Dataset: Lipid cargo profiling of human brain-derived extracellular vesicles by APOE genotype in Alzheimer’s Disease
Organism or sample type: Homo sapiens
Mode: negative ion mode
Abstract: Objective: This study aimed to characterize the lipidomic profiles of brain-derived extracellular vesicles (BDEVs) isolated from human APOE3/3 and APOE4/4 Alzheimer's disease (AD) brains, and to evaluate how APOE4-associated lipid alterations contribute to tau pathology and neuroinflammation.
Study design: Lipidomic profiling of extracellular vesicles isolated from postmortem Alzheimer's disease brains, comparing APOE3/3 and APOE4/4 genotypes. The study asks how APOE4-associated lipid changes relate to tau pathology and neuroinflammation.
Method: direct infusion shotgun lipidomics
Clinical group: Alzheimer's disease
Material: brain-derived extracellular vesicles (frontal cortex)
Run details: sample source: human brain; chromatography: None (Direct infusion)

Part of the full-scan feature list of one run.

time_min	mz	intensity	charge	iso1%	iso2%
3.25	724.530	7.7e4	-	-	-
3.25	830.520	7.4e4	-	-	-
3.26	819.537	9.3e4	-	-	-
3.26	851.661	9.0e4	-	-	-
3.26	947.516	7.0e4	-	-	-
3.28	699.982	9.3e4	-	-	-
3.30	859.534	1.3e5	-	-	-
3.30	750.503	1.3e5	-	-	-
3.30	729.565	1.1e5	-	-	-
3.30	660.555	1.1e5	-	-	-
3.30	658.573	9.7e4	-	-	-
3.30	936.844	8.9e4	-	-	-
3.30	841.537	8.2e4	-	-	-
3.30	832.515	8.1e4	-	-	-
3.30	828.540	7.6e4	-	-	-
3.30	954.844	7.3e4	-	-	-
3.30	881.502	6.8e4	-	-	-
3.30	854.556	6.7e4	-	-	-
3.31	659.540	9.4e4	-	-	-
3.31	807.503	8.8e4	-	-	-
3.31	901.629	8.3e4	-	-	-
3.31	805.504	8.0e4	-	-	-
3.31	782.499	6.9e4	-	-	-
3.31	865.505	6.8e4	-	-	-
3.31	900.528	9.8e4	-	-	-
3.31	594.380	8.7e4	-	-	-
3.31	827.494	7.2e4	-	-	-
3.31	729.546	6.7e4	-	-	-
3.32	846.623	7.9e4	-	-	-
3.32	890.604	7.3e4	-	-	-
3.32	821.858	7.1e4	-	-	-
3.34	860.539	6.8e4	-	-	-
3.35	796.563	2.1e5	-	-	-
3.35	798.565	9.2e4	-	-	-
3.35	783.538	8.7e4	-	-	-
3.35	819.616	8.5e4	-	-	-
3.35	819.493	7.2e4	-	-	-
3.35	661.548	6.7e4	-	-	-
3.36	898.545	9.1e4	-	-	-
3.36	570.466	8.1e4	-	-	-
3.36	828.578	8.0e4	-	-	-
3.37	892.646	9.0e4	-	-	-
3.37	686.271	8.8e4	-	-	-
3.37	754.577	7.8e4	-	-	-
3.37	872.533	7.7e4	-	-	-
3.37	746.513	7.7e4	-	-	-
3.37	727.530	7.6e4	-	-	-
3.38	888.566	2.4e5	-	-	-
3.38	794.568	8.7e4	-	-	-
3.38	845.631	8.5e4	-	-	-
3.38	632.493	8.1e4	-	-	-
3.38	915.645	7.8e4	-	-	-
3.38	781.539	7.3e4	-	-	-
3.38	896.567	7.3e4	-	-	-
3.38	648.353	8.1e4	-	-	-
3.38	856.536	7.9e4	-	-	-
3.38	672.471	7.8e4	-	-	-
3.39	790.538	1.3e5	-	-	-
3.39	823.566	9.7e4	-	-	-
3.39	779.522	8.0e4	-	-	-
3.39	825.934	7.7e4	-	-	-
3.40	975.837	1.0e5	-	-	-
3.40	836.621	9.1e4	-	-	-
3.40	795.520	8.7e4	-	-	-
3.40	870.551	8.2e4	-	-	-
3.41	804.956	8.6e4	-	-	-
3.41	594.342	6.9e4	-	-	-
3.42	872.568	7.3e4	-	-	-
3.43	699.480	1.1e5	-	-	-
3.43	813.585	7.6e4	-	-	-
3.43	773.555	7.2e4	-	-	-
3.45	868.536	1.0e5	-	-	-
3.45	851.565	9.4e4	-	-	-
3.45	763.527	9.1e4	-	-	-
3.45	826.562	8.9e4	-	-	-
3.45	875.679	7.3e4	-	-	-
3.45	650.369	7.2e4	-	-	-
3.45	594.380	8.4e4	-	-	-
3.45	631.509	8.0e4	-	-	-
3.45	845.612	8.0e4	-	-	-
3.45	724.530	7.8e4	-	-	-
3.45	838.525	7.6e4	-	-	-
3.45	657.506	7.4e4	-	-	-
3.45	710.974	7.2e4	-	-	-
3.45	731.489	7.0e4	-	-	-
3.45	860.536	6.7e4	-	-	-
3.46	632.493	6.8e4	-	-	-
3.47	790.538	1.1e5	-	-	-
3.47	699.982	8.8e4	-	-	-
3.47	759.942	8.7e4	-	-	-
3.47	562.316	7.4e4	-	-	-
3.47	735.481	7.3e4	-	-	-
3.47	827.523	7.2e4	-	-	-
3.51	559.288	8.2e4	-	-	-
3.51	842.628	7.9e4	-	-	-
3.52	745.523	8.0e4	-	-	-
3.52	594.342	6.8e4	-	-	-
3.52	862.610	9.7e4	-	-	-
3.52	804.541	8.5e4	-	-	-
3.52	871.537	8.2e4	-	-	-
3.52	860.537	7.5e4	-	-	-
3.52	975.837	6.9e4	-	-	-
3.52	832.645	6.7e4	-	-	-
3.53	658.573	9.9e4	-	-	-
3.53	762.508	9.4e4	-	-	-
3.53	799.534	8.8e4	-	-	-
3.53	853.510	8.1e4	-	-	-
3.53	805.504	7.2e4	-	-	-
3.53	805.523	6.8e4	-	-	-
3.54	935.672	1.1e5	-	-	-
3.54	742.499	1.0e5	-	-	-
3.54	873.680	9.5e4	-	-	-
3.54	823.566	9.3e4	-	-	-
3.54	763.571	9.0e4	-	-	-
3.54	729.564	8.2e4	-	-	-
3.54	769.573	7.9e4	-	-	-
3.54	794.568	7.8e4	-	-	-
3.57	870.516	8.3e4	-	-	-
3.57	652.481	7.2e4	-	-	-
3.58	819.537	7.3e4	-	-	-
3.60	853.510	6.8e4	-	-	-
3.61	779.544	6.7e4	-	-	-
3.62	826.560	8.9e4	-	-	-
3.62	958.923	8.6e4	-	-	-
3.62	751.006	7.1e4	-	-	-
3.62	594.380	7.0e4	-	-	-
3.62	858.929	6.9e4	-	-	-
3.62	654.949	6.7e4	-	-	-
3.63	916.523	7.0e4	-	-	-
3.64	675.943	8.8e4	-	-	-
3.64	851.640	8.1e4	-	-	-
3.64	976.933	7.3e4	-	-	-
3.66	798.567	1.2e5	-	-	-
3.66	634.337	7.8e4	-	-	-
3.66	854.522	7.5e4	-	-	-
3.68	594.342	8.2e4	-	-	-
3.68	832.515	7.4e4	-	-	-
3.68	872.567	7.0e4	-	-	-
3.68	914.505	7.0e4	-	-	-
3.68	782.499	7.0e4	-	-	-
3.72	973.786	8.3e4	-	-	-
3.72	898.546	6.8e4	-	-	-
3.73	870.552	7.1e4	-	-	-
3.75	701.997	7.1e4	-	-	-
3.78	832.515	8.5e4	-	-	-
3.79	827.524	7.1e4	-	-	-
3.80	864.652	3.2e5	-	-	-
3.80	860.538	8.4e4	-	-	-
3.80	890.604	8.0e4	-	-	-
3.80	697.483	7.5e4	-	-	-
3.80	858.929	7.4e4	-	-	-
3.80	823.628	6.9e4	-	-	-
3.80	763.571	6.9e4	-	-	-
3.80	755.543	6.7e4	-	-	-
3.81	627.533	1.1e5	-	-	-
3.81	819.554	8.7e4	-	-	-
3.81	809.939	8.1e4	-	-	-
3.81	804.541	8.0e4	-	-	-
3.81	823.567	7.5e4	-	-	-
3.81	659.540	7.3e4	-	-	-
3.81	594.380	7.3e4	-	-	-
3.81	830.555	7.0e4	-	-	-
3.81	871.537	6.8e4	-	-	-
3.82	754.577	8.9e4	-	-	-
3.82	655.564	7.6e4	-	-	-
3.82	872.567	7.3e4	-	-	-
3.82	749.997	7.2e4	2	92	-
3.84	797.518	7.9e4	-	-	-
3.85	804.956	8.3e4	-	-	-
3.85	902.549	7.9e4	-	-	-
3.86	826.560	9.2e4	-	-	-
3.86	743.489	7.6e4	-	-	-
3.86	851.565	7.1e4	-	-	-
3.88	768.959	8.4e4	-	-	-
3.89	828.579	7.3e4	-	-	-
3.92	826.560	8.3e4	-	-	-
3.93	892.647	8.2e4	-	-	-
3.93	608.321	6.8e4	-	-	-
3.96	729.564	7.6e4	-	-	-
3.98	715.511	6.7e4	-	-	-
